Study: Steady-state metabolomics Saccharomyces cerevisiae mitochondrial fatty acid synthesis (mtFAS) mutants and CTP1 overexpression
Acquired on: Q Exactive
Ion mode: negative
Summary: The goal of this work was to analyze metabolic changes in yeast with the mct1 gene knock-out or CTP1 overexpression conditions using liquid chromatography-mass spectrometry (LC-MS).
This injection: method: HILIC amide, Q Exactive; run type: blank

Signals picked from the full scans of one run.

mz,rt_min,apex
129.021,1.52,1.2e6
108.021,1.52,5.6e6
124.015,1.52,4.5e6
133.016,1.52,3.4e6
130.029,1.52,2.7e6
135.040,1.52,1.5e6
266.079,1.52,1.2e6
106.018,1.52,1.2e6
134.895,1.55,6.2e6
120.061,1.55,2.3e6
163.051,1.55,1.1e6
266.116,1.55,6.0e6
226.110,1.55,3.1e6
305.127,1.55,2.9e6
276.100,1.55,2.8e6
292.131,1.55,2.3e6
307.142,1.55,2.0e6
281.115,1.55,1.8e6
271.095,1.55,1.3e6
172.088,1.55,1.3e6
320.126,1.55,1.2e6
333.121,1.55,1.1e6
124.015,1.56,3.8e6
238.085,1.56,3.6e6
235.074,1.56,3.1e6
183.031,1.56,2.4e6
215.069,1.56,2.2e6
197.047,1.56,1.9e6
101.000,1.56,1.8e6
128.026,1.56,1.8e6
145.040,1.56,1.4e6
147.040,1.56,1.4e6
137.060,1.56,1.3e6
211.082,1.56,1.3e6
174.087,1.56,1.3e6
90.018,1.56,1.2e6
190.081,1.56,1.1e6
107.038,1.56,5.0e6
119.045,1.56,2.5e6
106.036,1.56,2.4e6
106.005,1.56,1.8e6
90.013,1.56,1.6e6
164.066,1.56,1.4e6
98.036,1.56,1.1e6
82.030,1.57,6.5e6
95.062,1.57,1.5e6
103.031,1.58,2.0e6
121.056,1.58,2.0e6
106.049,1.58,1.3e6
183.051,1.59,1.1e6
289.095,1.59,1.1e6
82.041,1.61,5.6e6
118.005,1.62,4.1e6
145.016,1.62,4.0e6
135.031,1.62,3.4e6
102.010,1.62,3.2e6
108.040,1.62,2.9e6
133.016,1.62,2.6e6
130.029,1.62,2.4e6
97.005,1.62,2.3e6
209.058,1.62,2.1e6
123.031,1.62,1.7e6
160.015,1.62,1.3e6
145.040,1.62,1.1e6
109.005,1.62,1.1e6
101.000,1.62,1.4e6
124.015,1.64,3.3e6
82.030,1.64,6.2e6
81.046,1.65,5.5e6
197.058,1.65,4.1e6
129.046,1.65,3.7e6
250.085,1.65,3.2e6
279.111,1.65,3.2e6
91.034,1.65,3.1e6
291.111,1.65,3.0e6
197.047,1.65,2.4e6
139.052,1.65,2.1e6
180.032,1.65,2.1e6
229.120,1.65,2.1e6
197.066,1.65,1.9e6
217.084,1.65,1.9e6
231.100,1.65,1.9e6
220.063,1.65,1.6e6
206.047,1.65,1.4e6
253.103,1.65,1.4e6
259.095,1.65,1.3e6
180.042,1.65,1.3e6
288.100,1.65,1.3e6
108.046,1.65,1.2e6
163.071,1.65,1.2e6
136.892,1.66,1.8e6
112.986,1.66,1.7e6
135.971,1.66,1.1e6
118.005,1.67,3.4e6
124.015,1.67,3.1e6
82.030,1.70,6.2e6
82.041,1.70,6.0e6
117.021,1.73,4.9e6
131.045,1.73,4.1e6
131.041,1.73,3.8e6
132.040,1.73,3.2e6
176.058,1.73,2.8e6
186.042,1.73,2.7e6
198.042,1.73,2.4e6
129.034,1.73,2.3e6
167.036,1.73,2.2e6
134.040,1.73,1.9e6
238.073,1.73,1.8e6
140.026,1.73,1.7e6
229.073,1.73,1.4e6
122.025,1.73,1.3e6
145.040,1.73,1.2e6
124.015,1.73,3.1e6
133.016,1.73,2.2e6
103.018,1.73,2.0e6
90.013,1.73,1.8e6
130.029,1.73,1.6e6
183.031,1.73,1.5e6
156.040,1.73,1.1e6
246.099,1.73,1.3e6
134.895,1.74,6.1e6
106.038,1.75,6.7e6
110.036,1.75,5.6e6
81.046,1.75,4.5e6
149.036,1.76,2.5e6
94.005,1.76,1.6e6
126.031,1.76,1.3e6
180.042,1.76,1.1e6
176.047,1.76,3.1e6
257.116,1.76,3.0e6
254.105,1.76,2.3e6
296.126,1.76,2.2e6
218.068,1.76,1.9e6
242.068,1.76,1.9e6
271.095,1.76,1.7e6
165.042,1.76,1.7e6
219.089,1.76,1.6e6
179.094,1.76,1.5e6
270.099,1.76,1.4e6
335.137,1.76,1.3e6
203.069,1.76,1.2e6
243.063,1.76,1.2e6
202.062,1.76,1.2e6
192.089,1.76,1.1e6
323.137,1.76,1.1e6
151.099,1.77,1.5e6
111.020,1.77,3.4e6
133.056,1.77,2.2e6
163.026,1.77,1.7e6
147.044,1.77,1.1e6
141.021,1.78,5.6e6
81.046,1.78,4.6e6
189.042,1.78,2.3e6
179.058,1.78,2.2e6
197.047,1.78,1.9e6
232.084,1.78,1.7e6
221.058,1.78,1.7e6
180.078,1.78,1.7e6
120.061,1.78,1.6e6
170.047,1.80,7.0e6
159.031,1.80,6.9e6
81.046,1.80,6.6e6
199.074,1.80,6.5e6
158.036,1.80,6.2e6
266.116,1.80,6.0e6
264.100,1.80,6.0e6
187.074,1.80,5.8e6
106.038,1.80,5.6e6
148.063,1.80,5.5e6
181.052,1.80,5.5e6
238.084,1.80,5.4e6
241.084,1.80,5.0e6
226.073,1.80,4.9e6
278.116,1.80,4.5e6
222.078,1.80,4.3e6
106.038,1.80,4.3e6
144.044,1.80,4.2e6
240.100,1.80,4.1e6
305.126,1.80,3.7e6
276.100,1.80,3.6e6
291.111,1.80,3.6e6
279.111,1.80,3.4e6
123.020,1.80,3.4e6
235.074,1.80,3.4e6
144.020,1.80,3.4e6
250.084,1.80,3.4e6
239.068,1.80,3.2e6
197.058,1.80,3.2e6
208.063,1.80,3.2e6
94.041,1.80,2.9e6
263.105,1.80,2.7e6
203.058,1.80,2.7e6
293.127,1.80,2.6e6
230.068,1.80,2.6e6
154.041,1.80,2.5e6
262.084,1.80,2.5e6
268.095,1.80,2.5e6
187.082,1.80,2.5e6
148.071,1.80,2.4e6
290.116,1.80,2.4e6
209.058,1.80,2.4e6
102.010,1.80,2.4e6
199.082,1.80,2.4e6
226.085,1.80,2.3e6
106.046,1.80,2.2e6
332.137,1.80,2.1e6
317.126,1.80,2.1e6
319.142,1.80,2.1e6
303.111,1.80,2.0e6
185.058,1.80,1.9e6
194.047,1.80,1.9e6
156.032,1.80,1.9e6
280.095,1.80,1.9e6
220.063,1.80,1.8e6
175.026,1.80,1.8e6
209.083,1.80,1.8e6
184.071,1.80,1.8e6
284.126,1.80,1.8e6
180.032,1.80,1.8e6
174.031,1.80,1.7e6
133.056,1.80,1.7e6
318.121,1.80,1.7e6
168.032,1.80,1.6e6
279.100,1.80,1.6e6
321.121,1.80,1.6e6
188.066,1.80,1.6e6
267.111,1.80,1.5e6
178.073,1.80,1.5e6
307.106,1.80,1.5e6
288.100,1.80,1.4e6
190.110,1.80,1.4e6
295.106,1.80,1.4e6
206.068,1.80,1.4e6
228.053,1.80,1.4e6
281.126,1.80,1.4e6
333.121,1.80,1.4e6
331.142,1.80,1.3e6
247.073,1.80,1.3e6
330.122,1.80,1.3e6
144.032,1.80,1.3e6
289.095,1.80,1.3e6
147.040,1.80,1.3e6
220.084,1.80,1.3e6
224.069,1.80,1.2e6
198.085,1.80,1.2e6
273.110,1.80,1.2e6
183.042,1.80,1.2e6
304.131,1.80,1.2e6
271.131,1.80,1.2e6
212.069,1.80,1.1e6
310.142,1.80,1.1e6
170.060,1.80,1.1e6
164.058,1.80,1.1e6
205.160,1.80,3.4e6
232.120,1.80,1.2e6
207.139,1.81,3.2e6
211.134,1.83,4.9e6
255.233,1.83,4.2e6
374.245,1.83,3.1e6
281.248,1.83,1.9e6
167.144,1.83,1.1e6
283.264,1.83,3.1e6
293.127,1.83,2.0e6
106.038,1.83,5.3e6
106.038,1.83,4.1e6
106.036,1.83,1.9e6
135.945,1.83,1.1e6
92.029,1.83,1.1e6
82.030,1.84,6.8e6
162.031,1.84,3.5e6
177.042,1.84,2.8e6
282.111,1.84,2.5e6
244.084,1.84,2.0e6
213.053,1.84,1.2e6
183.042,1.84,1.2e6
106.045,1.85,4.0e6
134.895,1.85,2.9e6
124.015,1.85,2.8e6
291.111,1.85,2.2e6
106.050,1.85,1.3e6
239.060,1.85,1.1e6
225.053,1.85,1.1e6
236.069,1.85,1.1e6
263.165,1.87,4.2e6
223.028,1.87,2.8e6
249.149,1.90,1.8e6
106.045,1.92,4.9e6
117.021,1.92,4.8e6
181.052,1.92,4.1e6
144.020,1.92,3.0e6
250.084,1.92,2.8e6
77.014,1.92,2.6e6
97.005,1.92,2.6e6
118.005,1.92,2.6e6
106.046,1.92,2.5e6
208.063,1.92,2.3e6
96.009,1.92,2.0e6
185.071,1.92,1.9e6
121.056,1.92,1.5e6
92.029,1.92,1.2e6
114.020,1.92,1.2e6
176.066,1.92,1.1e6
120.061,1.93,2.1e6
128.026,1.93,1.3e6
106.005,1.93,1.3e6
134.895,1.94,2.6e6
308.126,1.94,1.2e6
168.057,1.94,1.2e6
106.045,1.95,5.9e6
110.036,1.95,5.6e6
106.037,1.95,5.2e6
131.041,1.95,4.5e6
132.040,1.95,4.1e6
222.078,1.95,3.5e6
154.041,1.95,2.7e6
91.033,1.95,2.4e6
121.056,1.95,2.3e6
103.031,1.95,2.2e6
106.047,1.95,1.9e6
221.058,1.95,1.6e6
184.071,1.95,1.5e6
197.066,1.95,1.4e6
108.034,1.95,1.2e6
145.040,1.95,1.1e6
131.013,1.95,1.1e6
269.079,1.95,1.1e6
290.116,1.96,1.9e6
249.089,1.97,3.9e6
238.084,1.97,3.7e6
254.116,1.97,1.9e6
209.083,1.97,1.8e6
194.047,1.97,1.8e6
303.111,1.97,1.7e6
261.089,1.97,1.3e6
344.137,1.97,1.2e6
267.111,1.97,1.2e6
305.127,1.98,2.7e6
179.094,1.98,1.3e6
183.042,1.98,1.2e6
100.004,1.98,1.1e6
141.021,1.99,4.6e6
121.028,1.99,4.3e6
118.005,1.99,3.3e6
124.015,1.99,2.8e6
171.031,1.99,2.5e6
140.026,1.99,2.0e6
130.029,1.99,1.9e6
103.018,1.99,1.9e6
147.039,1.99,1.4e6
144.032,1.99,1.2e6
236.069,1.99,1.1e6
82.030,2.00,6.5e6
228.089,2.00,4.7e6
81.046,2.00,4.0e6
176.094,2.00,2.2e6
133.056,2.00,1.7e6
92.029,2.00,1.6e6
296.126,2.00,1.4e6
238.092,2.00,1.3e6
254.105,2.00,1.3e6
174.050,2.00,1.3e6
163.051,2.00,1.2e6
228.053,2.00,1.1e6
253.120,2.00,2.1e6
218.068,2.00,1.8e6
236.094,2.00,1.7e6
229.073,2.00,1.1e6
332.137,2.00,1.1e6
293.176,2.01,2.7e6
133.016,2.01,2.5e6
107.038,2.02,5.4e6
141.021,2.02,4.7e6
144.020,2.02,3.1e6
145.016,2.02,2.8e6
102.010,2.02,2.6e6
174.042,2.02,2.3e6
156.032,2.02,2.2e6
235.073,2.02,2.2e6
114.010,2.02,2.0e6
209.058,2.02,1.7e6
183.031,2.02,1.5e6
249.089,2.04,3.4e6
213.078,2.04,2.8e6
211.063,2.04,1.6e6
232.120,2.04,1.2e6
115.030,2.05,6.4e6
164.047,2.05,4.4e6
81.046,2.05,4.1e6
176.047,2.05,2.7e6
167.036,2.05,2.3e6
154.041,2.05,2.1e6
187.082,2.05,1.8e6
134.056,2.05,1.4e6
149.055,2.05,1.3e6
164.066,2.05,1.1e6
214.073,2.06,6.2e6
108.021,2.06,5.8e6
117.021,2.06,5.3e6
188.058,2.06,5.1e6
150.031,2.06,4.2e6
